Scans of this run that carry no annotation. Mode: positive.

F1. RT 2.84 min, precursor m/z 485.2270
122.095 [5%]; 136.075 [4%]; 180.100 [45%]; 181.107 [23%]; 182.115 [15%]; 220.093 [4%]; 220.131 [4%]; 244.130 [6%]; 247.179 [4%]; 257.163 [5%]; 271.180 [6%]; 290.174 [9%]; 294.146 [13%]; 295.155 [27%]; 296.160 [12%]; 298.144 [6%]; 307.199 [4%]; 316.177 [13%]; 317.182 [12%]; 329.184 [6%]; 350.198 [15%]; 351.204 [5%]; 363.206 [16%]; 364.208 [5%]; 408.204 [11%]; 423.227 [100%]; 424.230 [30%]; 425.233 [5%]

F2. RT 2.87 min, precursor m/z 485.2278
86.095 [3%]; 107.048 [4%]; 122.095 [7%]; 180.100 [48%]; 181.107 [24%]; 182.115 [22%]; 220.094 [5%]; 244.133 [8%]; 247.178 [4%]; 257.162 [7%]; 271.181 [5%]; 290.174 [8%]; 294.147 [15%]; 295.155 [30%]; 296.159 [12%]; 298.141 [9%]; 316.178 [15%]; 317.183 [11%]; 350.198 [16%]; 351.203 [6%]; 363.207 [22%]; 364.207 [6%]; 405.216 [6%]; 408.202 [14%]; 409.208 [4%]; 423.227 [100%]; 424.229 [33%]; 425.232 [5%]

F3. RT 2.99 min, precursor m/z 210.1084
67.054 [1%]; 68.997 [2%]; 81.068 [2%]; 84.954 [2%]; 91.052 [4%]; 93.070 [1%]; 95.048 [5%]; 103.052 [4%]; 105.068 [3%]; 107.048 [1%]; 121.063 [10%]; 123.042 [100%]; 124.046 [10%]; 124.074 [1%]; 131.051 [1%]; 131.084 [1%]; 137.057 [3%]; 147.078 [4%]; 148.079 [2%]; 149.058 [55%]; 150.061 [8%]; 160.049 [1%]; 165.089 [10%]; 166.092 [2%]; 166.121 [1%]; 175.076 [3%]; 176.074 [1%]; 193.083 [3%]

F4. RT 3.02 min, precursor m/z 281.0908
82.065 [2%]; 84.078 [4%]; 119.085 [3%]; 120.077 [6%]; 129.099 [4%]; 136.074 [4%]; 148.110 [2%]; 181.093 [2%]; 183.054 [15%]; 183.113 [2%]; 184.061 [2%]; 198.081 [3%]; 201.062 [7%]; 206.084 [2%]; 221.070 [3%]; 222.077 [89%]; 223.083 [31%]; 224.087 [4%]; 234.186 [2%]; 235.086 [21%]; 236.087 [3%]; 239.178 [2%]; 251.081 [9%]; 252.088 [3%]; 263.079 [50%]; 264.084 [11%]; 265.089 [2%]; 281.090 [100%]

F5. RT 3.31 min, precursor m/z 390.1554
86.096 [1%]; 117.067 [2%]; 120.078 [2%]; 156.076 [1%]; 172.099 [1%]; 173.104 [3%]; 201.103 [3%]; 212.090 [2%]; 229.096 [1%]; 247.106 [2%]; 314.138 [4%]; 316.155 [16%]; 317.158 [3%]; 326.140 [1%]; 330.216 [1%]; 344.150 [100%]; 345.154 [21%]; 345.228 [2%]; 346.158 [3%]; 346.229 [1%]; 354.134 [1%]; 372.145 [21%]; 373.146 [6%]; 390.155 [74%]

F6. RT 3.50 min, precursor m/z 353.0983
86.093 [5%]; 105.068 [4%]; 107.048 [32%]; 107.075 [6%]; 108.049 [7%]; 131.046 [5%]; 152.067 [6%]; 164.104 [6%]; 180.101 [12%]; 192.095 [5%]; 207.079 [14%]; 217.014 [4%]; 225.089 [28%]; 226.094 [11%]; 227.097 [5%]; 228.113 [5%]; 237.036 [6%]; 249.091 [4%]; 265.048 [8%]; 267.101 [10%]; 268.104 [6%]; 281.032 [6%]; 283.059 [7%]; 284.066 [8%]; 301.078 [4%]; 325.077 [6%]; 343.081 [5%]; 353.099 [100%]

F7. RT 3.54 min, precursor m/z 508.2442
120.078 [7%]; 122.094 [9%]; 126.089 [5%]; 129.100 [6%]; 136.075 [6%]; 158.059 [4%]; 166.083 [5%]; 174.054 [18%]; 180.100 [14%]; 181.105 [4%]; 182.116 [100%]; 183.119 [12%]; 202.048 [17%]; 203.052 [4%]; 208.096 [5%]; 247.178 [27%]; 248.184 [5%]; 267.151 [7%]; 306.136 [5%]; 307.200 [50%]; 308.205 [9%]; 317.176 [5%]; 318.171 [27%]; 319.176 [9%]; 373.216 [5%]; 386.222 [5%]; 446.243 [55%]; 447.245 [21%]

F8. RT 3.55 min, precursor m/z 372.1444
172.074 [4%]; 178.085 [5%]; 183.090 [2%]; 184.096 [2%]; 200.070 [2%]; 202.084 [2%]; 208.087 [1%]; 218.080 [2%]; 229.095 [5%]; 230.102 [1%]; 244.105 [3%]; 298.107 [5%]; 299.126 [3%]; 311.118 [3%]; 312.123 [43%]; 313.127 [12%]; 314.132 [2%]; 325.133 [10%]; 326.139 [91%]; 327.143 [21%]; 328.143 [3%]; 343.118 [10%]; 344.122 [3%]; 345.132 [3%]; 354.133 [2%]; 356.113 [5%]; 357.116 [2%]; 372.145 [100%]

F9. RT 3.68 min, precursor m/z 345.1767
107.048 [100%]; 108.053 [7%]; 130.061 [4%]; 150.093 [5%]; 162.091 [4%]; 166.084 [4%]; 175.145 [5%]; 177.052 [46%]; 178.049 [4%]; 180.100 [9%]; 183.052 [4%]; 191.069 [16%]; 202.083 [7%]; 219.063 [36%]; 228.094 [4%]; 237.074 [10%]; 255.099 [8%]; 281.094 [10%]; 297.113 [6%]; 299.106 [5%]; 301.158 [5%]; 307.095 [4%]; 309.085 [11%]; 327.097 [7%]; 327.167 [52%]; 328.167 [8%]; 343.162 [12%]; 345.173 [7%]

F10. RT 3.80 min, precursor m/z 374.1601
134.095 [3%]; 135.078 [1%]; 144.078 [1%]; 157.087 [1%]; 158.095 [3%]; 163.074 [1%]; 168.079 [1%]; 172.098 [2%]; 185.105 [9%]; 186.109 [1%]; 195.064 [1%]; 202.084 [4%]; 210.100 [2%]; 211.105 [1%]; 214.085 [2%]; 231.111 [8%]; 232.113 [1%]; 256.108 [1%]; 311.127 [1%]; 312.128 [1%]; 314.138 [2%]; 328.154 [67%]; 329.158 [17%]; 330.164 [3%]; 374.160 [100%]

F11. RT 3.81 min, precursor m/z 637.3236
271.142 [1%]; 329.148 [1%]; 343.164 [34%]; 344.172 [100%]; 345.175 [20%]; 346.178 [2%]; 468.250 [2%]; 469.256 [18%]; 470.260 [6%]; 471.263 [1%]; 512.238 [12%]; 513.242 [4%]; 637.323 [38%]

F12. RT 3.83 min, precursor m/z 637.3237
120.080 [2%]; 136.074 [2%]; 180.101 [5%]; 271.143 [1%]; 279.130 [1%]; 287.137 [8%]; 303.133 [2%]; 305.147 [9%]; 306.152 [2%]; 325.116 [2%]; 343.165 [34%]; 344.102 [1%]; 344.172 [100%]; 345.174 [22%]; 346.179 [1%]; 468.251 [2%]; 469.256 [16%]; 470.263 [6%]; 471.264 [1%]; 510.219 [8%]; 511.225 [3%]; 512.240 [13%]; 513.242 [4%]; 633.841 [7%]; 634.340 [5%]; 634.841 [2%]; 635.316 [2%]; 637.324 [37%]

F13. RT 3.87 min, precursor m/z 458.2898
83.084 [1%]; 84.081 [3%]; 86.094 [2%]; 112.085 [2%]; 120.080 [2%]; 121.088 [1%]; 126.090 [3%]; 136.073 [1%]; 138.089 [2%]; 148.078 [1%]; 164.069 [1%]; 166.085 [1%]; 180.100 [100%]; 181.103 [14%]; 182.107 [2%]; 213.102 [1%]; 272.148 [1%]; 288.145 [2%]; 289.145 [2%]; 305.185 [1%]; 331.151 [2%]; 343.164 [1%]; 396.292 [2%]; 413.279 [2%]; 414.302 [19%]; 415.304 [6%]; 456.239 [2%]; 458.292 [6%]

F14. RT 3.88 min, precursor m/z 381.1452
156.066 [5%]; 157.074 [3%]; 160.049 [8%]; 171.090 [81%]; 172.093 [12%]; 193.075 [8%]; 195.090 [17%]; 196.092 [8%]; 205.074 [3%]; 207.078 [6%]; 210.101 [3%]; 220.085 [5%]; 222.101 [76%]; 223.106 [17%]; 237.111 [5%]; 247.097 [4%]; 262.109 [5%]; 313.108 [5%]; 336.122 [5%]; 349.118 [8%]; 350.124 [4%]; 352.119 [6%]; 354.134 [7%]; 364.119 [7%]; 365.148 [22%]; 366.123 [5%]; 366.151 [4%]; 381.145 [100%]

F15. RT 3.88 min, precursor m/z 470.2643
83.085 [2%]; 110.069 [2%]; 120.077 [1%]; 124.074 [2%]; 126.089 [7%]; 134.094 [1%]; 148.073 [1%]; 152.068 [2%]; 156.074 [3%]; 166.085 [15%]; 178.086 [4%]; 179.090 [1%]; 180.100 [9%]; 271.142 [1%]; 272.149 [3%]; 285.158 [8%]; 286.164 [2%]; 303.167 [3%]; 327.170 [2%]; 343.164 [5%]; 344.172 [29%]; 345.179 [100%]; 346.128 [1%]; 346.183 [23%]; 347.183 [4%]; 468.249 [2%]; 468.301 [2%]; 470.264 [37%]

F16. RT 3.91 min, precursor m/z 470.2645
83.085 [3%]; 86.095 [1%]; 126.089 [6%]; 166.085 [9%]; 178.085 [2%]; 180.100 [4%]; 194.079 [3%]; 199.178 [1%]; 271.143 [1%]; 272.151 [3%]; 285.158 [5%]; 286.162 [1%]; 301.154 [2%]; 303.169 [2%]; 344.172 [6%]; 345.180 [100%]; 346.183 [23%]; 347.185 [3%]; 470.264 [48%]

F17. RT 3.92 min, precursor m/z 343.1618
91.052 [5%]; 120.077 [7%]; 135.081 [9%]; 135.113 [6%]; 147.115 [6%]; 148.073 [6%]; 152.066 [7%]; 166.087 [5%]; 169.073 [15%]; 170.084 [6%]; 183.095 [7%]; 202.082 [10%]; 215.078 [8%]; 220.105 [5%]; 222.039 [6%]; 259.093 [6%]; 269.124 [6%]; 297.157 [10%]; 315.167 [10%]; 317.112 [6%]; 325.153 [6%]; 343.162 [100%]

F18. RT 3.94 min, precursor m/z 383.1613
126.089 [4%]; 168.078 [4%]; 171.088 [11%]; 172.093 [5%]; 180.101 [7%]; 182.083 [4%]; 193.075 [11%]; 195.091 [13%]; 207.074 [4%]; 210.103 [6%]; 222.102 [29%]; 223.105 [10%]; 237.114 [4%]; 297.114 [6%]; 336.122 [25%]; 337.125 [4%]; 338.137 [8%]; 348.125 [4%]; 349.120 [14%]; 350.124 [15%]; 363.138 [4%]; 364.135 [4%]; 365.149 [100%]; 366.154 [19%]; 367.158 [6%]; 368.148 [4%]; 381.145 [17%]; 383.160 [16%]

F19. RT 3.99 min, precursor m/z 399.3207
72.080 [6%]; 126.090 [4%]; 129.102 [3%]; 154.120 [3%]; 166.085 [4%]; 166.120 [4%]; 180.097 [6%]; 183.149 [6%]; 184.131 [28%]; 185.068 [4%]; 201.158 [12%]; 206.113 [3%]; 209.070 [5%]; 235.097 [3%]; 261.072 [6%]; 311.091 [5%]; 346.275 [9%]; 352.117 [23%]; 353.121 [8%]; 354.122 [3%]; 363.303 [10%]; 364.283 [5%]; 379.129 [100%]; 380.129 [19%]; 381.141 [10%]; 381.306 [5%]; 382.150 [3%]; 397.138 [16%]

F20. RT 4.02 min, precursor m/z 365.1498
157.073 [2%]; 171.091 [14%]; 172.092 [2%]; 181.075 [2%]; 193.074 [8%]; 195.089 [5%]; 196.091 [2%]; 207.077 [2%]; 210.101 [3%]; 211.085 [3%]; 220.084 [4%]; 222.101 [9%]; 223.105 [2%]; 237.113 [5%]; 247.096 [2%]; 248.102 [2%]; 298.107 [2%]; 325.130 [2%]; 336.123 [14%]; 337.124 [3%]; 338.139 [13%]; 339.142 [2%]; 348.125 [3%]; 349.121 [30%]; 350.127 [23%]; 351.128 [5%]; 363.137 [3%]; 365.149 [100%]

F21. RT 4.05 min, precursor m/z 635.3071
84.044 [2%]; 108.082 [2%]; 120.079 [2%]; 126.089 [3%]; 129.100 [2%]; 166.084 [3%]; 178.088 [2%]; 180.100 [10%]; 226.120 [3%]; 298.109 [2%]; 301.149 [2%]; 327.163 [2%]; 343.127 [31%]; 344.128 [7%]; 344.173 [4%]; 345.115 [2%]; 345.149 [4%]; 387.123 [2%]; 450.203 [2%]; 464.211 [2%]; 492.204 [3%]; 510.137 [2%]; 510.223 [100%]; 511.228 [30%]; 512.230 [7%]; 615.271 [3%]; 618.290 [2%]; 635.308 [44%]

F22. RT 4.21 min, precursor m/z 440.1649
107.048 [21%]; 108.080 [17%]; 126.090 [7%]; 150.088 [10%]; 151.039 [5%]; 164.068 [23%]; 166.086 [7%]; 168.100 [100%]; 180.104 [6%]; 182.078 [5%]; 214.123 [6%]; 263.080 [42%]; 264.084 [9%]; 274.144 [11%]; 275.175 [10%]; 281.090 [11%]; 291.076 [6%]; 293.180 [6%]; 309.084 [9%]; 317.126 [9%]; 347.141 [11%]; 360.126 [32%]; 361.133 [6%]; 362.128 [6%]; 367.168 [29%]; 368.174 [24%]; 369.182 [7%]; 440.166 [47%]

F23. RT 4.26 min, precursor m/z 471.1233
108.078 [2%]; 111.983 [7%]; 126.087 [2%]; 129.993 [5%]; 148.075 [3%]; 149.041 [4%]; 166.084 [2%]; 168.099 [7%]; 180.100 [13%]; 181.100 [2%]; 314.138 [13%]; 315.143 [7%]; 342.135 [100%]; 343.135 [23%]; 344.140 [3%]; 344.166 [3%]; 345.142 [33%]; 346.147 [10%]; 347.139 [15%]; 348.142 [2%]; 359.117 [8%]; 360.146 [15%]; 361.149 [8%]; 427.133 [64%]; 428.133 [17%]; 429.141 [9%]; 453.108 [4%]; 471.120 [25%]

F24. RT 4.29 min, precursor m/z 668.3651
150.090 [9%]; 166.085 [2%]; 168.100 [5%]; 180.100 [8%]; 207.110 [2%]; 233.130 [2%]; 275.172 [28%]; 276.176 [4%]; 293.185 [7%]; 294.190 [2%]; 317.152 [2%]; 345.182 [2%]; 376.186 [3%]; 445.153 [2%]; 468.246 [2%]; 470.272 [4%]; 525.272 [5%]; 543.280 [4%]; 544.286 [3%]; 595.348 [2%]; 596.346 [2%]; 622.031 [2%]; 624.376 [11%]; 625.380 [7%]; 650.355 [4%]; 665.312 [3%]; 666.333 [3%]; 668.364 [100%]

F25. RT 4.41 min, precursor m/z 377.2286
83.083 [6%]; 126.090 [8%]; 147.116 [8%]; 161.132 [20%]; 168.097 [9%]; 180.103 [15%]; 195.118 [6%]; 234.122 [6%]; 261.179 [16%]; 262.185 [8%]; 341.245 [9%]; 344.170 [5%]; 359.215 [9%]; 377.228 [100%]

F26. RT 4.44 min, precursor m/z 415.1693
180.099 [1%]; 224.117 [4%]; 225.124 [4%]; 226.129 [1%]; 251.129 [2%]; 314.136 [2%]; 315.146 [12%]; 316.153 [9%]; 317.153 [2%]; 342.169 [2%]; 343.168 [1%]; 347.138 [25%]; 348.142 [6%]; 350.140 [1%]; 353.147 [2%]; 360.127 [100%]; 361.130 [24%]; 362.126 [6%]; 367.166 [96%]; 368.171 [59%]; 369.176 [11%]; 370.181 [1%]; 374.147 [2%]; 375.152 [2%]; 400.163 [4%]; 401.166 [1%]; 415.169 [76%]

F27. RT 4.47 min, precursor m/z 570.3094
121.062 [4%]; 161.094 [5%]; 161.131 [10%]; 165.089 [5%]; 255.209 [30%]; 256.214 [8%]; 353.176 [28%]; 354.180 [6%]; 365.283 [17%]; 383.296 [6%]; 394.310 [26%]; 395.312 [10%]; 412.321 [100%]; 413.324 [29%]; 430.331 [16%]; 454.332 [15%]; 455.338 [6%]; 463.252 [18%]; 472.341 [25%]; 473.345 [8%]; 490.354 [6%]; 492.279 [11%]; 493.282 [5%]; 510.288 [62%]; 511.289 [18%]; 512.290 [5%]; 552.301 [5%]; 570.310 [55%]

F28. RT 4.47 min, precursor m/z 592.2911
180.101 [18%]; 255.209 [46%]; 256.211 [8%]; 277.192 [9%]; 299.174 [10%]; 343.165 [11%]; 344.171 [21%]; 345.179 [36%]; 387.264 [10%]; 394.310 [8%]; 412.325 [12%]; 416.290 [13%]; 434.304 [26%]; 435.299 [8%]; 454.331 [7%]; 466.233 [13%]; 470.264 [51%]; 471.266 [15%]; 485.234 [25%]; 486.238 [8%]; 514.258 [18%]; 515.262 [11%]; 532.271 [100%]; 533.274 [35%]; 534.270 [10%]; 574.284 [13%]; 575.289 [9%]; 592.293 [55%]

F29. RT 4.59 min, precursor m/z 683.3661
126.090 [7%]; 168.100 [5%]; 180.100 [5%]; 192.100 [13%]; 194.116 [37%]; 195.119 [6%]; 204.101 [20%]; 220.094 [11%]; 232.095 [3%]; 248.091 [4%]; 250.106 [4%]; 266.101 [100%]; 267.103 [14%]; 268.116 [7%]; 293.183 [6%]; 301.155 [3%]; 303.168 [38%]; 304.172 [5%]; 317.185 [5%]; 319.200 [22%]; 320.203 [4%]; 329.186 [5%]; 345.180 [3%]; 389.166 [4%]; 391.184 [15%]; 470.264 [5%]; 595.350 [7%]; 631.348 [3%]

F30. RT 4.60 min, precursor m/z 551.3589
126.090 [2%]; 136.111 [1%]; 166.084 [2%]; 180.100 [2%]; 259.179 [1%]; 299.175 [1%]; 300.182 [5%]; 301.190 [52%]; 302.193 [10%]; 303.169 [1%]; 303.196 [1%]; 426.275 [100%]; 427.278 [31%]; 428.281 [5%]; 549.346 [1%]; 551.359 [61%]

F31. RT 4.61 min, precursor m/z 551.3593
126.090 [4%]; 136.109 [1%]; 166.085 [2%]; 180.100 [2%]; 299.173 [2%]; 300.182 [8%]; 301.190 [57%]; 302.192 [11%]; 303.171 [1%]; 425.267 [1%]; 426.274 [100%]; 427.278 [29%]; 428.278 [3%]; 473.324 [3%]; 474.332 [1%]; 549.370 [3%]; 551.358 [53%]

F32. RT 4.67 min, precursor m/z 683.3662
126.089 [9%]; 166.083 [2%]; 168.101 [7%]; 176.107 [5%]; 180.100 [3%]; 192.101 [4%]; 194.116 [38%]; 195.120 [5%]; 204.100 [14%]; 220.096 [9%]; 222.109 [4%]; 266.101 [100%]; 267.104 [19%]; 268.115 [3%]; 293.184 [5%]; 301.155 [3%]; 303.168 [21%]; 304.172 [7%]; 319.200 [18%]; 320.202 [6%]; 329.184 [3%]; 345.177 [3%]; 379.294 [3%]; 391.185 [18%]; 392.189 [6%]; 470.268 [4%]; 471.260 [2%]; 595.352 [5%]

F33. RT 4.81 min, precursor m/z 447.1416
137.043 [7%]; 146.054 [3%]; 161.130 [6%]; 168.099 [3%]; 180.100 [6%]; 191.053 [3%]; 201.159 [4%]; 217.123 [3%]; 225.125 [9%]; 226.128 [4%]; 245.155 [3%]; 271.132 [3%]; 273.149 [3%]; 315.146 [20%]; 316.147 [7%]; 337.258 [4%]; 347.137 [41%]; 348.139 [10%]; 353.151 [3%]; 355.263 [5%]; 367.166 [68%]; 368.172 [100%]; 369.176 [26%]; 400.162 [12%]; 401.136 [3%]; 401.165 [3%]; 445.255 [5%]; 445.302 [7%]

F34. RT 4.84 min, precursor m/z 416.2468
88.021 [3%]; 132.009 [2%]; 135.114 [3%]; 158.097 [8%]; 167.088 [2%]; 168.103 [2%]; 184.114 [37%]; 185.117 [7%]; 186.108 [2%]; 187.074 [2%]; 196.116 [3%]; 197.128 [2%]; 213.162 [2%]; 224.110 [16%]; 225.107 [2%]; 228.103 [3%]; 230.119 [100%]; 231.122 [17%]; 232.116 [8%]; 242.119 [30%]; 243.124 [5%]; 244.115 [3%]; 256.133 [2%]; 270.114 [8%]; 288.125 [27%]; 289.127 [2%]; 290.121 [2%]; 414.335 [3%]

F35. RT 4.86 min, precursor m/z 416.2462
81.070 [5%]; 88.020 [5%]; 109.098 [5%]; 119.087 [5%]; 121.100 [5%]; 142.066 [4%]; 156.078 [5%]; 158.100 [6%]; 159.116 [6%]; 168.101 [7%]; 170.102 [11%]; 184.113 [41%]; 185.116 [6%]; 199.143 [6%]; 201.162 [7%]; 202.086 [12%]; 211.147 [5%]; 216.103 [14%]; 224.109 [5%]; 230.119 [100%]; 231.124 [14%]; 242.119 [26%]; 244.116 [7%]; 256.131 [4%]; 270.113 [7%]; 288.127 [27%]; 332.120 [5%]; 414.335 [4%]

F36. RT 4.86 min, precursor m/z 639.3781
126.088 [6%]; 162.091 [6%]; 168.101 [10%]; 180.100 [20%]; 181.102 [4%]; 204.100 [30%]; 205.099 [5%]; 220.100 [4%]; 222.110 [100%]; 223.112 [15%]; 224.121 [4%]; 293.183 [12%]; 301.153 [24%]; 302.153 [6%]; 303.169 [82%]; 304.174 [17%]; 329.182 [7%]; 331.110 [3%]; 331.164 [3%]; 345.180 [10%]; 347.158 [3%]; 347.194 [20%]; 348.194 [5%]; 373.176 [7%]; 374.176 [4%]; 466.232 [4%]; 494.254 [6%]; 498.220 [4%]

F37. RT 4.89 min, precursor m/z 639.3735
73.025 [6%]; 89.058 [25%]; 102.066 [11%]; 124.079 [11%]; 133.084 [46%]; 144.075 [26%]; 146.093 [13%]; 166.088 [14%]; 168.102 [18%]; 177.108 [22%]; 180.100 [12%]; 188.100 [6%]; 204.101 [59%]; 205.102 [8%]; 206.077 [7%]; 221.136 [6%]; 222.110 [33%]; 223.106 [22%]; 293.187 [14%]; 294.193 [5%]; 301.154 [22%]; 302.158 [12%]; 303.169 [100%]; 304.171 [16%]; 329.184 [10%]; 347.192 [10%]; 516.234 [6%]; 621.367 [14%]

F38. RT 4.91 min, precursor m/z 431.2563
95.083 [6%]; 107.084 [5%]; 132.006 [4%]; 143.058 [19%]; 145.099 [4%]; 149.131 [5%]; 158.099 [11%]; 162.093 [6%]; 166.086 [4%]; 168.099 [6%]; 184.113 [39%]; 185.116 [8%]; 187.054 [4%]; 198.101 [7%]; 224.108 [6%]; 230.119 [100%]; 231.122 [13%]; 232.116 [8%]; 242.116 [14%]; 253.190 [4%]; 258.150 [7%]; 273.218 [5%]; 288.126 [9%]; 309.120 [10%]; 315.046 [10%]; 413.247 [4%]; 429.214 [4%]; 429.260 [5%]

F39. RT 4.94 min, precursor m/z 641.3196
102.065 [5%]; 126.088 [7%]; 162.090 [5%]; 180.100 [34%]; 181.102 [6%]; 204.097 [11%]; 206.078 [8%]; 223.106 [26%]; 224.089 [96%]; 225.095 [10%]; 257.124 [6%]; 288.137 [6%]; 301.153 [37%]; 302.158 [11%]; 303.130 [13%]; 303.167 [19%]; 305.181 [6%]; 328.139 [6%]; 329.145 [10%]; 413.170 [9%]; 429.166 [48%]; 430.170 [14%]; 431.179 [26%]; 432.185 [8%]; 498.223 [11%]; 516.231 [100%]; 517.236 [26%]; 639.272 [6%]

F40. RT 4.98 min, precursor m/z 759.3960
120.079 [6%]; 180.099 [13%]; 210.125 [16%]; 252.136 [15%]; 268.133 [45%]; 269.132 [15%]; 270.147 [89%]; 271.149 [22%]; 280.131 [14%]; 303.168 [41%]; 335.206 [10%]; 342.130 [28%]; 343.141 [8%]; 344.166 [15%]; 345.172 [7%]; 377.224 [8%]; 395.230 [100%]; 396.234 [24%]; 405.218 [9%]; 464.176 [8%]; 468.221 [8%]; 469.256 [11%]; 470.263 [21%]; 471.267 [10%]; 570.290 [8%]; 593.331 [23%]; 595.345 [17%]; 596.344 [9%]

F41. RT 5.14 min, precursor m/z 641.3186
169.102 [5%]; 180.098 [6%]; 258.126 [6%]; 285.120 [5%]; 287.140 [10%]; 289.155 [5%]; 290.156 [5%]; 301.152 [71%]; 302.158 [25%]; 303.136 [7%]; 304.135 [6%]; 328.139 [7%]; 329.148 [7%]; 371.163 [6%]; 385.175 [5%]; 401.169 [11%]; 409.196 [7%]; 413.172 [9%]; 429.164 [52%]; 430.164 [14%]; 431.182 [28%]; 432.183 [16%]; 516.236 [100%]; 517.237 [37%]; 571.314 [11%]; 607.312 [6%]; 638.289 [25%]; 639.291 [8%]

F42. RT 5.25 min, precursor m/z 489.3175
126.086 [4%]; 145.101 [4%]; 161.130 [5%]; 162.111 [9%]; 163.115 [4%]; 171.081 [4%]; 179.104 [3%]; 185.125 [4%]; 329.170 [4%]; 428.355 [4%]; 468.217 [4%]; 487.223 [4%]; 487.304 [17%]; 487.353 [4%]; 489.317 [100%]

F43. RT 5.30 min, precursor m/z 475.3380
107.085 [1%]; 109.099 [1%]; 119.083 [1%]; 131.086 [1%]; 135.115 [1%]; 159.112 [1%]; 161.090 [1%]; 163.072 [1%]; 163.144 [1%]; 171.121 [1%]; 173.132 [1%]; 175.147 [2%]; 181.104 [1%]; 187.144 [1%]; 197.129 [1%]; 215.142 [1%]; 221.155 [1%]; 233.152 [1%]; 367.169 [1%]; 368.172 [1%]; 413.234 [1%]; 431.251 [1%]; 455.319 [1%]; 456.311 [1%]; 457.294 [1%]; 473.250 [1%]; 473.322 [20%]; 475.338 [100%]

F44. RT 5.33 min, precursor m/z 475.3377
95.083 [2%]; 109.099 [2%]; 119.082 [2%]; 135.117 [2%]; 145.098 [2%]; 149.094 [2%]; 180.098 [2%]; 185.129 [2%]; 203.143 [2%]; 217.118 [2%]; 286.107 [2%]; 305.191 [2%]; 309.185 [2%]; 357.212 [2%]; 395.230 [3%]; 397.268 [9%]; 398.275 [3%]; 413.234 [3%]; 431.245 [18%]; 432.248 [4%]; 449.257 [15%]; 450.260 [4%]; 454.287 [7%]; 455.296 [3%]; 462.192 [1%]; 472.303 [100%]; 473.306 [47%]; 475.339 [51%]

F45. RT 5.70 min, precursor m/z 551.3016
119.083 [5%]; 123.113 [5%]; 133.098 [6%]; 135.116 [5%]; 140.066 [9%]; 161.128 [8%]; 175.144 [12%]; 177.165 [8%]; 217.162 [8%]; 235.168 [9%]; 245.189 [5%]; 263.165 [6%]; 271.208 [5%]; 300.181 [16%]; 317.210 [11%]; 407.331 [12%]; 408.337 [6%]; 412.180 [16%]; 435.244 [13%]; 436.247 [6%]; 447.238 [8%]; 453.334 [63%]; 454.337 [19%]; 455.350 [7%]; 471.349 [14%]; 548.358 [9%]; 549.346 [9%]; 551.302 [100%]

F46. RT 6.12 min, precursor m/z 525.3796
83.085 [65%]; 119.085 [91%]; 135.116 [81%]; 145.100 [70%]; 147.111 [56%]; 159.115 [80%]; 161.094 [60%]; 163.109 [58%]; 165.088 [74%]; 173.133 [87%]; 175.111 [73%]; 175.147 [98%]; 177.163 [93%]; 203.177 [57%]; 207.136 [55%]; 221.149 [70%]; 233.151 [93%]; 245.047 [68%]; 249.180 [73%]; 251.197 [56%]; 261.147 [70%]; 269.191 [62%]; 275.163 [56%]; 315.200 [60%]; 375.212 [63%]; 451.317 [95%]; 469.331 [100%]; 523.351 [73%]

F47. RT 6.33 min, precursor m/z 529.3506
109.100 [7%]; 121.099 [9%]; 133.100 [10%]; 135.115 [17%]; 149.130 [12%]; 161.131 [7%]; 173.129 [9%]; 175.113 [8%]; 175.146 [11%]; 177.163 [11%]; 187.148 [7%]; 189.160 [16%]; 197.128 [7%]; 217.163 [6%]; 221.150 [8%]; 231.169 [7%]; 233.155 [14%]; 261.146 [8%]; 269.185 [10%]; 289.180 [7%]; 315.191 [8%]; 375.218 [8%]; 405.312 [8%]; 451.322 [6%]; 469.328 [9%]; 511.335 [9%]; 527.332 [15%]; 529.352 [100%]

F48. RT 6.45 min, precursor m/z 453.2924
98.982 [3%]; 121.098 [3%]; 128.027 [9%]; 135.114 [4%]; 140.028 [3%]; 155.008 [7%]; 159.113 [3%]; 165.088 [4%]; 171.115 [3%]; 175.110 [4%]; 187.148 [3%]; 189.162 [4%]; 205.119 [3%]; 348.242 [5%]; 366.257 [20%]; 367.259 [5%]; 391.295 [4%]; 435.284 [12%]; 453.293 [100%]

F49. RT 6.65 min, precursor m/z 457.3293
95.084 [4%]; 105.067 [3%]; 107.084 [3%]; 119.082 [5%]; 121.099 [5%]; 133.100 [3%]; 135.115 [4%]; 147.115 [3%]; 149.094 [5%]; 161.130 [4%]; 163.146 [13%]; 173.130 [5%]; 175.146 [14%]; 177.161 [4%]; 189.162 [10%]; 203.138 [3%]; 217.158 [8%]; 221.151 [10%]; 235.166 [9%]; 263.162 [8%]; 271.204 [3%]; 291.195 [3%]; 317.210 [8%]; 393.314 [8%]; 394.313 [3%]; 411.323 [4%]; 439.317 [7%]; 457.329 [100%]

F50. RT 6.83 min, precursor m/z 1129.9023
135.115 [1%]; 149.131 [3%]; 151.146 [1%]; 163.146 [2%]; 169.120 [3%]; 177.162 [2%]; 181.121 [1%]; 191.178 [2%]; 195.136 [3%]; 205.193 [1%]; 209.151 [2%]; 223.167 [2%]; 235.167 [1%]; 237.183 [2%]; 245.225 [2%]; 249.183 [3%]; 263.199 [3%]; 277.214 [2%]; 323.272 [5%]; 324.275 [1%]; 341.282 [14%]; 342.285 [3%]; 359.293 [100%]; 360.296 [26%]; 361.299 [3%]; 699.570 [2%]; 735.592 [2%]; 753.602 [1%]

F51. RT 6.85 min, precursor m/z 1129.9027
135.115 [2%]; 149.130 [3%]; 151.146 [1%]; 163.146 [3%]; 169.120 [2%]; 177.161 [2%]; 181.119 [1%]; 191.177 [2%]; 195.135 [3%]; 205.194 [2%]; 209.151 [2%]; 217.194 [1%]; 223.167 [3%]; 231.207 [1%]; 235.167 [1%]; 237.183 [2%]; 245.224 [2%]; 249.182 [3%]; 263.199 [3%]; 277.214 [2%]; 323.272 [5%]; 324.274 [1%]; 341.282 [15%]; 342.285 [5%]; 359.293 [100%]; 360.296 [26%]; 361.300 [4%]; 699.572 [2%]

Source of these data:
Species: Homo sapiens
Instrument: maXis
Preparation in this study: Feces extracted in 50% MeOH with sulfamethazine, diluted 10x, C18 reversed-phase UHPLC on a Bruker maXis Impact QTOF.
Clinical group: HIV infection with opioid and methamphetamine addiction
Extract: 50% methanol
Material: feces
Method: C18 RP-UHPLC, Bruker maXis Impact
Treatment: no buffer
Study: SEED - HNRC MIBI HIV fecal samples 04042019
